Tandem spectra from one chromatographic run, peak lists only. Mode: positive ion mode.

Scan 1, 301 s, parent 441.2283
95.053 : 188
101.064 : 243
103.034 : 999
104.037 : 274
119.068 : 147
120.038 : 193
131.066 : 213
142.084 : 198
287.944 : 330
297.015 : 162
309.865 : 254
327.123 : 228
345.128 : 127
381.981 : 365
384.853 : 172
385.787 : 157
429.238 : 213
434.835 : 107

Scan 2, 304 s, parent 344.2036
95.066 : 25
97.075 : 42
99.085 : 25
112.096 : 41
119.085 : 24
255.977 : 33
258.039 : 39
267.122 : 118
271.008 : 119
271.998 : 59
273.004 : 123
285.122 : 65
302.013 : 131
302.137 : 31
313.926 : 22
325.215 : 22
327.154 : 27
344.203 : 999

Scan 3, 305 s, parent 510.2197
97.022 : 18
98.975 : 21
298.069 : 19
298.161 : 27
315.116 : 18
336.056 : 19
391.955 : 46
393.212 : 125
445.250 : 21
451.214 : 124
452.202 : 29
453.204 : 18
471.248 : 20
506.402 : 26
507.522 : 18
508.274 : 21
508.656 : 19
510.222 : 999

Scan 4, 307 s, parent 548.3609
89.065 : 21
91.053 : 29
103.031 : 22
325.052 : 23
328.237 : 20
344.060 : 21
353.209 : 35
356.138 : 28
397.239 : 43
459.276 : 65
467.055 : 21
485.271 : 28
501.058 : 28
503.299 : 661
504.300 : 205
505.298 : 25
546.248 : 32
548.361 : 999

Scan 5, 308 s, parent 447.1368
93.039 : 68
103.035 : 95
111.091 : 59
116.945 : 82
180.079 : 829
182.092 : 185
210.095 : 144
251.841 : 68
253.096 : 999
254.093 : 375
271.100 : 143
296.127 : 83
329.046 : 70
344.075 : 63
346.000 : 97
384.241 : 76
407.015 : 70
429.208 : 141

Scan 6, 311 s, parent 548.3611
103.041 : 79
109.044 : 61
116.971 : 60
117.078 : 54
129.101 : 85
131.067 : 74
137.061 : 89
265.155 : 57
302.024 : 63
304.173 : 54
327.234 : 52
346.004 : 79
415.246 : 78
503.310 : 744
504.314 : 150
517.269 : 112
545.250 : 74
548.363 : 999

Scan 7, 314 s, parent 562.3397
103.034 : 108
117.082 : 20
133.099 : 19
309.185 : 35
323.161 : 38
346.016 : 21
383.238 : 21
385.210 : 24
415.244 : 25
429.228 : 21
471.272 : 73
473.268 : 22
499.272 : 39
517.285 : 391
518.281 : 67
519.285 : 32
559.292 : 22
562.340 : 999

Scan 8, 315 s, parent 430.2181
103.045 : 14
105.067 : 13
116.068 : 208
119.046 : 15
136.041 : 12
151.081 : 15
253.101 : 26
269.138 : 15
281.125 : 13
282.107 : 13
296.142 : 12
327.157 : 192
328.158 : 26
329.173 : 62
330.178 : 14
370.202 : 49
412.200 : 40
430.219 : 999

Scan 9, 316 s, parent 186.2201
130.162 : 999
130.706 : 105

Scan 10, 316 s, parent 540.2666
106.072 : 37
110.069 : 86
123.023 : 33
256.979 : 36
267.139 : 37
343.065 : 39
344.069 : 41
361.128 : 38
362.100 : 34
363.074 : 84
366.118 : 36
374.158 : 34
425.122 : 34
481.263 : 191
482.271 : 69
538.114 : 276
538.659 : 38
540.264 : 999

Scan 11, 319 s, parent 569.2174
345.998 : 7
511.196 : 6
569.219 : 999

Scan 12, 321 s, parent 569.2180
91.045 : 5
103.043 : 5
274.196 : 6
346.003 : 18
390.103 : 6
569.217 : 999

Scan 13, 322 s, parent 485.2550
95.057 : 97
103.035 : 999
133.075 : 108
257.934 : 89
262.164 : 114
279.155 : 141
297.061 : 130
298.953 : 111
306.847 : 106
312.001 : 125
312.120 : 146
312.237 : 106
323.995 : 114
343.081 : 95
348.018 : 130
367.230 : 138
385.197 : 108
405.176 : 108

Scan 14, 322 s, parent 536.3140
103.036 : 738
104.043 : 51
133.086 : 106
279.138 : 48
323.164 : 75
339.200 : 31
342.074 : 42
343.065 : 30
385.216 : 33
471.271 : 69
473.257 : 63
499.278 : 65
517.282 : 999
518.290 : 259
519.291 : 64
534.092 : 42
534.305 : 219
536.322 : 52

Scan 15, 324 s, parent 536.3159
103.037 : 918
104.044 : 78
133.083 : 86
273.059 : 100
279.134 : 84
315.064 : 91
323.168 : 98
343.068 : 75
361.075 : 56
429.234 : 69
471.274 : 71
473.260 : 97
499.269 : 67
517.283 : 999
518.285 : 328
519.284 : 112
534.106 : 56
534.308 : 361

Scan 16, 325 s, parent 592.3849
114.054 : 30
129.089 : 31
141.109 : 30
266.163 : 28
309.177 : 47
327.212 : 39
353.226 : 31
384.029 : 30
415.266 : 32
459.271 : 61
495.225 : 45
503.288 : 51
531.268 : 27
547.334 : 546
548.335 : 137
549.352 : 44
585.171 : 26
592.389 : 999

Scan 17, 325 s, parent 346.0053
97.069 : 534
101.026 : 316
112.095 : 981
113.981 : 236
114.102 : 217
116.952 : 242
117.990 : 354
123.070 : 205
138.085 : 180
258.021 : 770
261.039 : 205
292.904 : 192
296.945 : 217
302.014 : 999
303.025 : 540
309.153 : 230
328.048 : 205
341.940 : 316

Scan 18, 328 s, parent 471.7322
93.036 : 99
100.127 : 75
110.072 : 999
132.099 : 99
166.062 : 64
178.137 : 66
219.141 : 80
288.111 : 92
290.171 : 67
306.134 : 66
309.132 : 66
318.666 : 75
340.148 : 70
375.141 : 67
435.165 : 75
437.218 : 249
438.221 : 103
439.160 : 72

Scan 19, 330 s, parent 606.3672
102.047 : 11
103.034 : 75
265.161 : 22
297.017 : 11
311.680 : 12
323.158 : 15
339.221 : 11
353.212 : 19
430.245 : 13
471.258 : 13
515.312 : 29
517.268 : 13
547.333 : 13
548.270 : 14
561.311 : 329
562.311 : 107
563.305 : 31
606.365 : 999

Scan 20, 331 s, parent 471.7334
95.051 : 158
103.033 : 531
110.069 : 999
111.979 : 121
121.032 : 112
262.171 : 115
272.165 : 146
316.134 : 128
321.161 : 112
339.087 : 128
339.258 : 149
353.124 : 137
376.684 : 188
385.138 : 161
437.198 : 197
441.201 : 219
447.164 : 140
453.182 : 219

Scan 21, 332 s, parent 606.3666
103.048 : 40
110.011 : 13
177.137 : 14
309.177 : 21
317.059 : 13
323.168 : 32
327.222 : 13
341.177 : 17
351.215 : 13
368.190 : 20
415.245 : 13
471.270 : 19
503.314 : 13
518.294 : 13
543.299 : 20
561.313 : 354
562.308 : 106
606.367 : 999

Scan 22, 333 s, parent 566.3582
103.039 : 57
133.082 : 169
302.014 : 39
309.186 : 62
310.204 : 37
327.193 : 52
346.006 : 142
353.208 : 44
371.228 : 33
388.081 : 88
415.247 : 41
442.265 : 31
459.275 : 58
503.295 : 65
547.327 : 999
548.328 : 390
549.326 : 101
564.356 : 221

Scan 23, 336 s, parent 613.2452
127.078 : 5
264.102 : 5
274.013 : 6
353.182 : 6
361.870 : 5
406.224 : 5
435.086 : 5
494.929 : 5
609.808 : 6
613.246 : 999

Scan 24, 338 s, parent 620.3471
103.036 : 85
279.139 : 26
295.162 : 11
297.145 : 14
323.171 : 25
367.183 : 13
411.208 : 12
412.205 : 8
415.245 : 10
456.227 : 8
529.277 : 74
530.302 : 15
547.292 : 7
561.247 : 22
575.287 : 130
576.295 : 43
599.239 : 8
620.347 : 999

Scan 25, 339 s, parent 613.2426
112.102 : 6
261.032 : 6
272.129 : 6
284.181 : 6
286.022 : 6
287.091 : 7
289.177 : 6
363.712 : 7
400.957 : 6
413.240 : 7
551.344 : 6
593.361 : 30
594.360 : 6
602.078 : 8
609.896 : 6
610.306 : 15
611.424 : 8
613.246 : 999

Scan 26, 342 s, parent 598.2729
105.041 : 33
134.964 : 31
305.874 : 30
333.099 : 32
348.134 : 34
414.310 : 33
437.231 : 42
438.227 : 43
481.259 : 394
482.257 : 124
483.249 : 34
533.978 : 31
539.267 : 359
540.273 : 134
541.258 : 34
592.139 : 34
595.335 : 37
598.275 : 999

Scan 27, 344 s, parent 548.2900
103.037 : 999
104.046 : 78
132.076 : 48
267.132 : 40
279.149 : 60
295.171 : 39
297.148 : 42
323.164 : 168
342.027 : 47
345.014 : 47
346.005 : 186
455.350 : 42
473.243 : 58
485.249 : 166
531.045 : 43
531.257 : 330
532.259 : 82
548.285 : 535

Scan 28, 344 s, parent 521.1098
109.042 : 354
110.048 : 38
123.024 : 35
297.052 : 14
299.054 : 22
315.065 : 24
326.059 : 18
327.067 : 60
329.063 : 24
342.073 : 27
343.077 : 18
344.070 : 25
345.077 : 344
346.078 : 93
347.078 : 99
518.096 : 37
519.111 : 46
521.110 : 999

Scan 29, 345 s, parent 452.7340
97.073 : 60
98.060 : 47
103.051 : 115
112.082 : 105
113.091 : 57
120.074 : 144
127.082 : 45
263.136 : 999
274.149 : 164
312.662 : 95
321.656 : 66
322.164 : 83
332.149 : 53
350.177 : 47
358.138 : 48
363.214 : 46
370.194 : 51
408.239 : 197

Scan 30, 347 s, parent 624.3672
103.036 : 696
104.042 : 35
131.068 : 31
133.084 : 236
147.064 : 32
279.141 : 64
309.187 : 55
323.168 : 71
353.218 : 36
367.191 : 51
559.326 : 45
561.310 : 43
587.320 : 34
605.335 : 999
606.338 : 430
607.340 : 104
622.362 : 866
624.367 : 117

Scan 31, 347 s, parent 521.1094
109.044 : 287
110.045 : 15
124.028 : 15
286.053 : 20
298.066 : 18
299.068 : 26
315.068 : 45
324.072 : 16
326.060 : 27
327.067 : 61
342.073 : 20
344.066 : 16
345.078 : 408
346.082 : 67
347.074 : 124
518.111 : 29
519.113 : 25
521.107 : 999

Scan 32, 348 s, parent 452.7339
97.070 : 57
110.054 : 81
120.084 : 87
121.087 : 55
127.084 : 78
263.133 : 999
264.149 : 203
270.194 : 58
275.154 : 95
288.175 : 62
313.154 : 75
336.879 : 65
371.158 : 57
398.218 : 57
402.200 : 77
408.229 : 177
432.240 : 73
443.743 : 100

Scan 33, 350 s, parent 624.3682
103.036 : 729
104.040 : 32
133.085 : 170
147.064 : 30
279.141 : 53
309.190 : 30
323.168 : 68
353.210 : 50
367.193 : 54
559.330 : 48
561.316 : 33
569.315 : 33
587.322 : 45
605.336 : 999
606.338 : 419
607.338 : 128
622.361 : 894
624.366 : 105

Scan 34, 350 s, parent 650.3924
103.046 : 66
114.054 : 17
120.081 : 33
265.216 : 19
283.178 : 20
302.101 : 21
374.127 : 17
383.224 : 19
401.919 : 16
405.179 : 39
499.169 : 23
503.271 : 19
534.096 : 21
591.341 : 19
605.333 : 294
606.334 : 99
613.665 : 21
650.393 : 999

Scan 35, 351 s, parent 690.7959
115.050 : 153
118.086 : 232
271.128 : 291
274.094 : 155
289.143 : 953
290.148 : 234
313.110 : 166
344.145 : 149
382.148 : 180
418.197 : 875
460.160 : 360
471.203 : 180
489.226 : 999
490.216 : 270
517.181 : 161
602.301 : 287
603.308 : 163
614.208 : 176

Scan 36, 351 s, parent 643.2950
331.149 : 21
346.013 : 18
347.021 : 15
350.014 : 14
405.410 : 14
481.278 : 15
521.242 : 16
525.280 : 143
525.427 : 24
526.308 : 35
547.280 : 14
551.305 : 17
583.293 : 149
584.312 : 42
585.291 : 26
641.082 : 18
641.298 : 999
643.293 : 937

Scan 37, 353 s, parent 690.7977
103.045 : 159
120.079 : 172
129.095 : 136
285.118 : 166
289.144 : 771
290.153 : 134
400.173 : 226
418.194 : 556
443.145 : 153
460.188 : 256
489.225 : 999
517.190 : 159
587.194 : 153
602.314 : 321
603.311 : 166
673.214 : 286
674.211 : 140
675.239 : 235

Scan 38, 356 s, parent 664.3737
103.035 : 71
104.039 : 23
120.072 : 20
279.155 : 19
283.172 : 14
295.175 : 28
367.187 : 24
367.928 : 14
440.196 : 16
495.240 : 14
573.327 : 23
605.329 : 24
606.251 : 13
608.957 : 16
619.314 : 106
621.336 : 14
624.769 : 15
664.371 : 999

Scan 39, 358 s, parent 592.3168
103.036 : 999
110.066 : 64
279.140 : 80
280.162 : 65
313.180 : 89
341.174 : 76
363.045 : 59
367.194 : 91
385.192 : 119
416.100 : 84
499.268 : 59
517.267 : 60
525.948 : 69
529.277 : 204
530.273 : 78
575.286 : 556
576.286 : 334
592.315 : 915

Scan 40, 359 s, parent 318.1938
89.052 : 134
94.082 : 137
103.036 : 999
121.085 : 119
131.062 : 85
133.087 : 330
150.092 : 85
170.935 : 82
271.068 : 93
274.077 : 33
283.221 : 126
284.133 : 149
286.048 : 152
299.196 : 137
300.124 : 141

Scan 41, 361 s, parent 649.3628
103.036 : 404
133.084 : 164
265.163 : 32
279.142 : 44
309.189 : 70
323.171 : 50
327.196 : 33
339.197 : 39
353.214 : 73
385.209 : 32
397.242 : 67
415.256 : 60
441.261 : 59
547.329 : 55
591.349 : 45
635.383 : 999
636.387 : 104
649.356 : 156

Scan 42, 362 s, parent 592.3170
103.035 : 758
147.069 : 55
279.152 : 59
295.168 : 77
297.169 : 74
323.165 : 81
340.194 : 59
353.185 : 82
367.187 : 88
397.221 : 75
406.170 : 56
455.256 : 92
529.288 : 188
530.279 : 126
567.246 : 57
575.282 : 465
576.285 : 150
592.316 : 999

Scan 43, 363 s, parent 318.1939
103.044 : 784
105.043 : 361
131.963 : 215
143.068 : 85
199.255 : 92
205.775 : 138
212.922 : 92
256.074 : 300
283.103 : 999
284.096 : 415
300.108 : 346
301.117 : 361

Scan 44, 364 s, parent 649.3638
103.036 : 999
104.038 : 51
133.083 : 226
279.139 : 59
307.169 : 44
309.195 : 93
323.161 : 59
327.195 : 137
341.181 : 44
353.213 : 144
367.191 : 57
397.240 : 94
441.267 : 57
547.323 : 46
605.329 : 72
635.381 : 870
636.387 : 100
649.362 : 437

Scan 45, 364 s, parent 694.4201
103.039 : 23
271.160 : 24
328.191 : 22
346.003 : 82
347.007 : 30
395.006 : 23
409.212 : 24
423.198 : 22
445.248 : 32
503.768 : 21
523.241 : 22
534.209 : 21
538.950 : 22
607.604 : 26
631.337 : 29
649.354 : 196
650.354 : 118
694.414 : 999

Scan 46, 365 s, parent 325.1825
89.059 : 90
102.944 : 36
103.037 : 999
104.037 : 117
109.045 : 94
117.084 : 92
124.991 : 86
126.020 : 107
266.087 : 54
283.177 : 96
300.065 : 69
301.952 : 84
308.981 : 73
322.927 : 79

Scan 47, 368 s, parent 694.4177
110.070 : 42
141.060 : 42
265.158 : 58
276.126 : 49
279.141 : 62
309.183 : 55
346.024 : 61
351.125 : 46
397.239 : 96
462.952 : 76
547.331 : 57
573.351 : 44
591.354 : 43
649.367 : 134
650.371 : 65
679.406 : 626
680.406 : 261
694.415 : 999

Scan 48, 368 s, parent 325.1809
79.012 : 139
98.076 : 357
103.038 : 999
104.032 : 87
109.051 : 343
116.134 : 131
177.106 : 277
197.978 : 365
271.968 : 284
272.977 : 284
285.311 : 255
291.032 : 87
300.971 : 299
316.896 : 36

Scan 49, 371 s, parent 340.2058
94.976 : 83
97.044 : 102
103.041 : 999
104.040 : 112
113.062 : 102
117.082 : 149
121.996 : 99
131.089 : 151
133.088 : 368
135.084 : 125
136.043 : 110
189.075 : 154
266.045 : 117
297.065 : 86
301.045 : 89
305.012 : 78
319.166 : 94
322.071 : 86

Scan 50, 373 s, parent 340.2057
103.037 : 999
104.032 : 250
129.048 : 132
133.085 : 185
133.177 : 54
134.082 : 118
266.087 : 111
267.157 : 107
274.996 : 111
279.132 : 193
298.019 : 203
299.154 : 136
306.928 : 118
309.193 : 71
312.071 : 146

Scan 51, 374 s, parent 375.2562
83.039 : 210
98.084 : 155
99.082 : 157
104.043 : 144
107.041 : 108
114.089 : 138
116.099 : 999
279.199 : 108
287.700 : 132
299.041 : 97
300.979 : 204
302.970 : 130
312.040 : 110
312.995 : 135
336.015 : 116
337.229 : 146
357.073 : 97
357.214 : 97

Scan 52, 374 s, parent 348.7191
103.035 : 999
104.033 : 70
107.096 : 185
117.049 : 50
120.959 : 45
125.099 : 47
133.079 : 402
147.069 : 63
258.920 : 67
284.175 : 58
295.161 : 48
307.160 : 106
308.181 : 50
309.019 : 52
309.192 : 58
315.113 : 59
330.952 : 63
341.215 : 59

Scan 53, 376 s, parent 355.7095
87.037 : 52
95.042 : 26
103.038 : 999
108.988 : 31
119.067 : 47
131.077 : 56
133.084 : 273
134.086 : 39
144.010 : 24
177.114 : 63
284.172 : 116
291.944 : 30
307.151 : 39
327.197 : 72
338.128 : 30
340.053 : 24
349.193 : 67
353.204 : 64

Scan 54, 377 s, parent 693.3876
89.056 : 72
103.035 : 999
133.086 : 110
309.181 : 264
310.181 : 67
323.173 : 64
327.203 : 74
351.203 : 62
353.208 : 127
367.186 : 129
397.243 : 117
411.214 : 93
441.266 : 193
485.307 : 72
573.349 : 76
679.406 : 980
680.458 : 81
693.391 : 677

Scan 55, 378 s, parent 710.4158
103.035 : 202
133.084 : 26
265.160 : 12
309.190 : 17
323.167 : 27
353.214 : 26
367.198 : 14
397.239 : 18
411.226 : 15
441.269 : 13
455.247 : 12
647.381 : 17
649.371 : 13
693.386 : 453
694.390 : 155
695.399 : 31
708.397 : 11
710.414 : 999

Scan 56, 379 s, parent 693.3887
103.035 : 882
104.044 : 75
133.087 : 160
279.142 : 97
309.188 : 89
323.163 : 205
327.197 : 95
353.216 : 123
367.188 : 99
395.217 : 64
411.212 : 70
441.262 : 88
517.276 : 55
518.284 : 63
649.370 : 78
679.404 : 999
680.410 : 195
693.389 : 454

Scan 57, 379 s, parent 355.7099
89.049 : 84
103.033 : 999
104.038 : 73
117.086 : 195
122.055 : 66
131.072 : 84
133.089 : 150
144.106 : 82
202.099 : 63
265.162 : 63
283.184 : 70
314.019 : 57
319.127 : 81
320.020 : 63
320.166 : 57
327.196 : 63
339.203 : 95
351.871 : 75

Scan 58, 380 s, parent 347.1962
91.051 : 152
97.072 : 110
98.075 : 89
103.038 : 999
112.099 : 388
113.057 : 189
117.960 : 93
118.088 : 125
121.078 : 85
128.974 : 89
133.089 : 135
136.059 : 120
263.152 : 91
283.160 : 118
300.054 : 87
302.007 : 133
303.015 : 166
347.192 : 108

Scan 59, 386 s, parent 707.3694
103.035 : 999
133.086 : 39
279.147 : 60
297.154 : 45
309.180 : 42
323.174 : 159
340.210 : 36
341.172 : 38
367.195 : 93
411.214 : 92
455.247 : 78
499.269 : 51
515.294 : 46
543.281 : 46
661.360 : 76
693.392 : 471
694.388 : 106
707.369 : 126

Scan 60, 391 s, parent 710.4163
103.033 : 365
131.065 : 52
133.082 : 86
279.163 : 53
326.080 : 88
328.079 : 69
342.073 : 54
346.014 : 51
357.133 : 58
369.121 : 49
413.238 : 55
439.255 : 59
502.111 : 59
605.330 : 50
649.369 : 51
693.389 : 482
694.390 : 288
710.422 : 999

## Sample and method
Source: Homo sapiens
Mass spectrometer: micrOTOF-Q II
Extract: acetonitrile-methanol (1:1)
Material: blood
Method: reverse phase C18, ESI positive, micrOTOF-Q II
Clinical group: COVID-19 (SARS-CoV-2), hospitalized
Project: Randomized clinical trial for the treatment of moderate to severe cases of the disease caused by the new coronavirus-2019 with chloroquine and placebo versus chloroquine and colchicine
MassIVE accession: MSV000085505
